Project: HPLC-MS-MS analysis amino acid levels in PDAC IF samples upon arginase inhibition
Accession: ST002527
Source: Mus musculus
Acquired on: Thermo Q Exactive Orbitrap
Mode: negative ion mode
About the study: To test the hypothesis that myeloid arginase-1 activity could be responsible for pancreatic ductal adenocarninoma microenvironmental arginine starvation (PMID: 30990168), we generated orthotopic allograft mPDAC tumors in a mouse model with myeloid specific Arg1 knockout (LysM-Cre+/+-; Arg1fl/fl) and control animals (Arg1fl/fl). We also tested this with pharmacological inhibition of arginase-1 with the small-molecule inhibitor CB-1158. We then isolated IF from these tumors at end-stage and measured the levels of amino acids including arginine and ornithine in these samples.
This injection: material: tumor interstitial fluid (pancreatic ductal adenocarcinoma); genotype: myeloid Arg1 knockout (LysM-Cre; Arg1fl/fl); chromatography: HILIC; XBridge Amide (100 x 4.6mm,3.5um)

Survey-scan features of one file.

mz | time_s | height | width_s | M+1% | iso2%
241.012 | 265 | 4.5e4 | 26 | - | -
414.214 | 265 | 4.0e4 | 26 | - | -
60.020 | 265 | 3.9e4 | 13 | - | -
323.054 | 265 | 3.7e4 | 20 | - | -
138.988 | 265 | 3.5e4 | 30 | - | -
293.004 | 265 | 3.5e4 | 14 | - | -
126.866 | 265 | 3.4e4 | 25 | - | -
334.914 | 265 | 3.0e4 | 18 | - | -
120.017 | 265 | 3.0e4 | 54 | - | -
124.992 | 265 | 2.9e4 | 22 | - | -
107.050 | 265 | 2.7e4 | 16 | - | -
152.044 | 265 | 2.6e4 | 24 | - | -
174.099 | 265 | 2.6e4 | 54 | - | -
192.914 | 265 | 2.5e4 | 20 | - | -
336.911 | 265 | 2.4e4 | 19 | - | -
199.098 | 265 | 2.4e4 | 38 | - | -
149.025 | 265 | 2.3e4 | 47 | - | -
252.979 | 265 | 2.3e4 | 6 | - | -
213.006 | 265 | 2.3e4 | 9 | - | -
156.938 | 265 | 2.3e4 | 57 | - | -
236.971 | 265 | 2.2e4 | 32 | - | -
267.233 | 265 | 2.0e4 | 26 | - | -
306.924 | 267 | 4.6e5 | 10 | 4 | -
127.001 | 267 | 1.5e5 | 45 | - | -
231.992 | 267 | 1.2e5 | 19 | - | -
188.952 | 267 | 1.1e5 | 28 | - | -
142.975 | 267 | 9.6e4 | 47 | - | -
287.002 | 267 | 9.6e4 | 22 | - | -
156.998 | 267 | 8.4e4 | 83 | - | -
309.075 | 267 | 8.0e4 | 20 | - | -
190.949 | 267 | 7.9e4 | 28 | - | -
234.976 | 267 | 6.3e4 | 38 | - | -
156.984 | 267 | 6.1e4 | 58 | - | -
336.971 | 267 | 5.0e4 | 13 | - | -
217.003 | 267 | 3.9e4 | 16 | - | -
374.245 | 267 | 3.9e4 | 6 | - | -
286.912 | 267 | 3.5e4 | 20 | - | -
272.017 | 267 | 3.3e4 | 9 | - | -
117.056 | 267 | 3.3e4 | 48 | - | -
352.945 | 267 | 2.9e4 | 22 | - | -
249.007 | 267 | 2.8e4 | 47 | - | -
320.997 | 267 | 2.7e4 | 10 | - | -
209.934 | 267 | 2.6e4 | 15 | - | -
180.042 | 267 | 2.6e4 | 51 | - | -
173.082 | 267 | 2.3e4 | 55 | - | -
180.088 | 267 | 2.3e4 | 48 | - | -
159.869 | 267 | 2.1e4 | 7 | - | -
187.002 | 267 | 2.1e4 | 10 | - | -
218.997 | 267 | 2.1e4 | 10 | - | -
82.954 | 268 | 3.7e5 | 35 | - | -
155.874 | 268 | 1.4e5 | 23 | - | -
238.994 | 268 | 1.1e5 | 38 | - | -
141.011 | 268 | 7.9e4 | 30 | - | -
160.842 | 268 | 7.0e4 | 7 | - | -
162.839 | 268 | 5.9e4 | 4 | - | -
156.996 | 268 | 5.9e4 | 22 | - | -
232.925 | 268 | 3.8e4 | 19 | - | -
141.062 | 268 | 3.8e4 | 48 | - | -
359.060 | 268 | 3.7e4 | 13 | - | -
129.051 | 268 | 3.4e4 | 12 | - | -
180.879 | 268 | 3.2e4 | 12 | - | -
159.992 | 268 | 3.1e4 | 60 | - | -
243.010 | 268 | 2.7e4 | 19 | - | -
157.044 | 268 | 2.5e4 | 60 | - | -
89.047 | 268 | 2.4e4 | 47 | - | -
154.058 | 268 | 2.3e4 | 48 | - | -
247.810 | 270 | 8.1e4 | 18 | - | -
178.881 | 270 | 6.8e4 | 15 | - | -
304.050 | 270 | 4.2e4 | 15 | - | -
60.020 | 270 | 4.0e4 | 9 | - | -
249.808 | 270 | 3.3e4 | 15 | - | -
127.015 | 271 | 3.3e4 | 86 | - | -
126.944 | 271 | 2.8e4 | 22 | - | -
169.018 | 271 | 2.6e4 | 31 | - | -
141.022 | 273 | 7.4e4 | 44 | - | -
130.944 | 273 | 6.9e4 | 34 | - | -
92.035 | 273 | 6.8e4 | 70 | - | -
129.060 | 273 | 3.8e4 | 36 | - | -
214.033 | 273 | 3.4e4 | 20 | - | -
115.921 | 273 | 2.1e4 | 22 | - | -
126.901 | 274 | 6.7e4 | 18 | - | -
138.056 | 274 | 5.8e4 | 39 | - | -
167.932 | 274 | 5.3e4 | 20 | - | -
406.972 | 274 | 2.1e4 | 15 | - | -
182.046 | 276 | 6.5e5 | 32 | 8 | -
175.025 | 276 | 3.8e5 | 32 | 6 | -
261.813 | 276 | 2.4e5 | 31 | - | -
242.007 | 276 | 2.2e5 | 28 | - | -
245.067 | 276 | 1.0e5 | 22 | - | -
185.046 | 276 | 8.0e4 | 19 | - | -
215.838 | 276 | 7.1e4 | 28 | - | -
235.954 | 276 | 4.8e4 | 26 | - | -
375.130 | 276 | 4.5e4 | 18 | - | -
89.028 | 276 | 4.0e4 | 32 | - | -
267.028 | 276 | 2.3e4 | 12 | - | -
408.968 | 276 | 2.3e4 | 10 | - | -
187.014 | 276 | 2.2e4 | 16 | - | -
372.979 | 277 | 2.4e5 | 18 | 11 | -
202.051 | 277 | 1.2e5 | 31 | - | -
227.033 | 277 | 7.3e4 | 22 | - | -
126.901 | 277 | 6.7e4 | 12 | - | -
135.076 | 277 | 3.0e4 | 38 | - | -
119.031 | 277 | 2.2e4 | 10 | - | -
316.739 | 279 | 2.9e5 | 22 | - | -
259.813 | 279 | 2.4e5 | 31 | - | -
211.059 | 279 | 9.0e4 | 31 | - | -
301.925 | 279 | 5.8e4 | 20 | - | -
318.738 | 280 | 1.3e5 | 22 | - | -
211.883 | 280 | 4.8e4 | 23 | - | -
238.987 | 280 | 3.8e4 | 31 | - | -
217.836 | 280 | 3.3e4 | 23 | - | -
224.804 | 282 | 3.1e5 | 23 | - | -
92.928 | 282 | 2.2e5 | 26 | - | -
226.801 | 282 | 1.9e5 | 23 | - | -
223.020 | 282 | 1.6e5 | 29 | - | -
94.925 | 282 | 1.5e5 | 26 | - | -
118.030 | 282 | 1.0e5 | 185 | - | -
171.028 | 282 | 3.5e4 | 27 | - | -
201.982 | 282 | 3.4e4 | 32 | - | -
209.082 | 282 | 3.1e4 | 42 | - | -
320.997 | 282 | 2.4e4 | 12 | - | -
171.078 | 282 | 2.4e4 | 47 | - | -
374.245 | 282 | 2.2e4 | 9 | - | -
96.922 | 282 | 2.1e4 | 12 | - | -
65.016 | 282 | 2.1e4 | 10 | - | -
256.971 | 283 | 6.0e4 | 26 | - | -
143.036 | 283 | 5.6e4 | 10 | - | -
126.912 | 283 | 2.6e4 | 19 | - | -
110.036 | 283 | 2.1e4 | 38 | - | -
130.992 | 284 | 7.7e4 | 43 | - | -
164.035 | 284 | 2.5e4 | 47 | - | -
82.041 | 284 | 2.3e4 | 9 | - | -
180.038 | 284 | 2.0e4 | 15 | - | -
141.193 | 286 | 3.3e4 | 25 | - | -
200.129 | 287 | 2.6e4 | 34 | - | -
119.039 | 287 | 2.5e4 | 32 | - | -
89.044 | 289 | 3.0e4 | 117 | - | -
255.985 | 290 | 1.5e5 | 37 | - | -
197.808 | 290 | 1.5e5 | 39 | - | -
195.811 | 290 | 1.3e5 | 38 | - | -
209.949 | 290 | 1.1e5 | 32 | - | -
256.978 | 290 | 9.6e4 | 35 | - | -
199.805 | 290 | 7.9e4 | 38 | - | -
122.025 | 290 | 6.0e4 | 182 | - | -
228.799 | 290 | 4.1e4 | 22 | - | -
374.222 | 290 | 2.8e4 | 22 | - | -
257.819 | 290 | 2.8e4 | 16 | - | -
255.822 | 290 | 2.3e4 | 15 | - | -
303.072 | 292 | 2.1e5 | 44 | 14 | -
487.306 | 292 | 7.3e4 | 21 | - | -
258.967 | 292 | 2.4e4 | 23 | - | -
261.138 | 293 | 8.1e4 | 22 | - | -
160.868 | 293 | 3.6e4 | 22 | - | -
66.011 | 293 | 2.3e4 | 31 | - | -
113.055 | 293 | 2.1e4 | 41 | - | -
60.020 | 295 | 3.6e4 | 13 | - | -
270.778 | 295 | 3.2e4 | 32 | - | -
268.779 | 295 | 2.9e4 | 28 | - | -
156.005 | 295 | 2.9e4 | 83 | - | -
189.862 | 295 | 2.5e4 | 31 | - | -
86.025 | 295 | 2.2e4 | 61 | - | -
112.999 | 295 | 2.2e4 | 56 | - | -
158.871 | 296 | 3.3e4 | 48 | - | -
169.878 | 298 | 1.1e5 | 10 | - | -
169.834 | 299 | 9.7e4 | 32 | - | -
171.832 | 299 | 5.2e4 | 31 | - | -
159.939 | 299 | 5.1e4 | 29 | - | -
158.939 | 301 | 3.3e5 | 39 | - | -
167.837 | 301 | 9.2e4 | 32 | - | -
134.889 | 301 | 3.4e4 | 25 | - | -
97.041 | 302 | 3.9e4 | 125 | - | -
125.900 | 304 | 1.2e5 | 62 | - | -
210.990 | 304 | 3.8e4 | 13 | - | -
132.868 | 305 | 4.3e5 | 31 | - | -
160.912 | 305 | 3.6e5 | 55 | - | -
134.865 | 305 | 2.8e5 | 31 | - | -
167.878 | 305 | 1.5e5 | 68 | - | -
169.878 | 305 | 1.3e5 | 61 | - | -
114.936 | 305 | 9.9e4 | 7 | - | -
201.802 | 305 | 2.0e4 | 28 | - | -
153.869 | 307 | 1.2e5 | 25 | - | -
155.866 | 307 | 6.9e4 | 25 | - | -
105.960 | 307 | 4.5e4 | 57 | - | -
313.239 | 307 | 2.6e4 | 21 | - | -
223.798 | 307 | 2.3e4 | 28 | - | -
88.041 | 308 | 8.0e5 | 15 | - | -
158.912 | 308 | 3.9e5 | 51 | - | -
110.976 | 308 | 1.0e5 | 42 | - | -
143.036 | 308 | 5.0e4 | 37 | - | -
240.168 | 308 | 3.1e4 | 16 | - | -
216.880 | 308 | 2.9e4 | 16 | - | -
132.057 | 308 | 2.9e4 | 26 | - | -
308.911 | 308 | 2.7e4 | 13 | - | -
117.046 | 308 | 2.4e4 | 51 | - | -
138.860 | 308 | 2.1e4 | 22 | - | -
135.895 | 309 | 7.9e5 | 24 | - | -
132.900 | 309 | 3.5e5 | 24 | - | -
137.892 | 309 | 2.4e5 | 25 | - | -
161.914 | 309 | 1.1e5 | 12 | - | -
63.993 | 309 | 7.8e4 | 37 | - | -
